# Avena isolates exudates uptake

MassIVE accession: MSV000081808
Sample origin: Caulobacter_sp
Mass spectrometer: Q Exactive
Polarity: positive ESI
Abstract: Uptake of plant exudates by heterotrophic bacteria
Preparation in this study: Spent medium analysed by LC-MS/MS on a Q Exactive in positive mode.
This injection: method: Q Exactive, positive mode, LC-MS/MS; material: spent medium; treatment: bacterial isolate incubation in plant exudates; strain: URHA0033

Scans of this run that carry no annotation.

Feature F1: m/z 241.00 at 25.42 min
strong (>30%): 213.9933 223.9772 232.0032

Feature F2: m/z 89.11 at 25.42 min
strong (>30%): 70.0661 72.0453 72.0817
medium (5-30%): 71.0694

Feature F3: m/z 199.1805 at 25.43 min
strong (>30%): 74.0974
medium (5-30%): 69.0708 100.0765 111.1175 199.1811
weak (<5%): 55.0552 158.9070 175.9858

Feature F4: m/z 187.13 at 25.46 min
strong (>30%): 88.0224 187.1266
medium (5-30%): 83.0864
weak (<5%): 54.0605 97.8912 120.9401 163.0188

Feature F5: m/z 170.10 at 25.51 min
strong (>30%): 72.0454 89.0718 170.0973
weak (<5%): 64.6967 66.2672 69.4505 74.5961 101.6736 132.7531

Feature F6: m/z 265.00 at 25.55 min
strong (>30%): 223.9777 241.9881
medium (5-30%): 256.0042
weak (<5%): 131.9832 167.2031 187.7733 213.9147

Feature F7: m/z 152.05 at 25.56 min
strong (>30%): 59.0740 152.0477
medium (5-30%): 58.0662
weak (<5%): 55.8942 85.0719 86.9355 88.1068 129.9775

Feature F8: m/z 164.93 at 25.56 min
strong (>30%): 62.9827 142.0351 164.9305
medium (5-30%): 119.0196 124.0254
weak (<5%): 63.0098

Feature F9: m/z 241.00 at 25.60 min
strong (>30%): 213.9932 232.0041
medium (5-30%): 60.0453 98.8670 122.1461 223.9783

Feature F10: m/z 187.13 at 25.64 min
strong (>30%): 88.0224 187.1269
medium (5-30%): 83.0865
weak (<5%): 56.9800 63.9715 128.9541 160.8831

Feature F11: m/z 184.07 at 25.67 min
strong (>30%): 86.0972 184.0738
medium (5-30%): 60.0818 125.0003
weak (<5%): 71.0399

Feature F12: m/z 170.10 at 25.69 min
strong (>30%): 72.0453 89.0719 170.0973
medium (5-30%): 83.0864

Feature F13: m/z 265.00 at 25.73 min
strong (>30%): 223.9773 241.9883
medium (5-30%): 256.0027
weak (<5%): 54.8960 66.8895 72.9029 154.1892

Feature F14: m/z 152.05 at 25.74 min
strong (>30%): 58.0662 59.0740 152.0478
weak (<5%): 50.0155 140.1160

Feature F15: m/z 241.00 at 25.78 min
strong (>30%): 213.9934 232.0040
medium (5-30%): 51.6412 56.5295 59.4000

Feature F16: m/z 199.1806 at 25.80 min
strong (>30%): 74.0974
medium (5-30%): 69.0710 100.0765 111.1176 199.1815
weak (<5%): 55.0553 113.9389 116.9724 123.1520

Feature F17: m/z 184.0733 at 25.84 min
strong (>30%): 86.0973 184.0739
medium (5-30%): 60.0818 125.0004

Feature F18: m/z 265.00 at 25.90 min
strong (>30%): 223.9775 241.9883
medium (5-30%): 256.0037
weak (<5%): 90.9655

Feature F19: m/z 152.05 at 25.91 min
strong (>30%): 58.0662 59.0740 152.0478
weak (<5%): 57.0678 82.1042 84.9054 125.9412

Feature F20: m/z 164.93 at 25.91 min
strong (>30%): 62.9828 164.9307
medium (5-30%): 60.9636 80.8706 119.0199 137.9292 142.0354

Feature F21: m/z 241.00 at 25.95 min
strong (>30%): 213.9934 241.0038
medium (5-30%): 104.1385 223.9775 232.0033
weak (<5%): 50.0045 74.0136

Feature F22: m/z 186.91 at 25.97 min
strong (>30%): 88.0224
medium (5-30%): 83.0863 181.0294 186.9124
weak (<5%): 109.0968 119.9926 163.0182

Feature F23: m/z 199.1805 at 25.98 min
strong (>30%): 74.0974
medium (5-30%): 69.0707 100.0766 111.1173 199.1810
weak (<5%): 58.9481 72.0454 122.0968

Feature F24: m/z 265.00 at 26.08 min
strong (>30%): 223.9769 241.9879
medium (5-30%): 256.0035
weak (<5%): 70.9566 74.9553 101.8603 135.1648 196.0770 211.7639

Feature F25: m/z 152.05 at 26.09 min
strong (>30%): 59.0740 152.0476
medium (5-30%): 58.0662
weak (<5%): 85.1037 122.9075 126.9847

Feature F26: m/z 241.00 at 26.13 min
strong (>30%): 241.0037
medium (5-30%): 213.9931 223.9776 232.0040
weak (<5%): 58.0045 70.0243 140.0027 156.1760

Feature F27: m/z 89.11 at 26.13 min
strong (>30%): 70.0660 72.0453 72.0817
medium (5-30%): 71.0694

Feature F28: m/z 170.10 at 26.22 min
strong (>30%): 72.0454 89.0717 170.0966
medium (5-30%): 83.0862 97.0283

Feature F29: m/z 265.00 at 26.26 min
strong (>30%): 223.9778 241.9880
medium (5-30%): 256.0037
weak (<5%): 237.9909 242.0126 262.8016

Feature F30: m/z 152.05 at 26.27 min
strong (>30%): 58.0662 59.0740 152.0477
weak (<5%): 148.0218
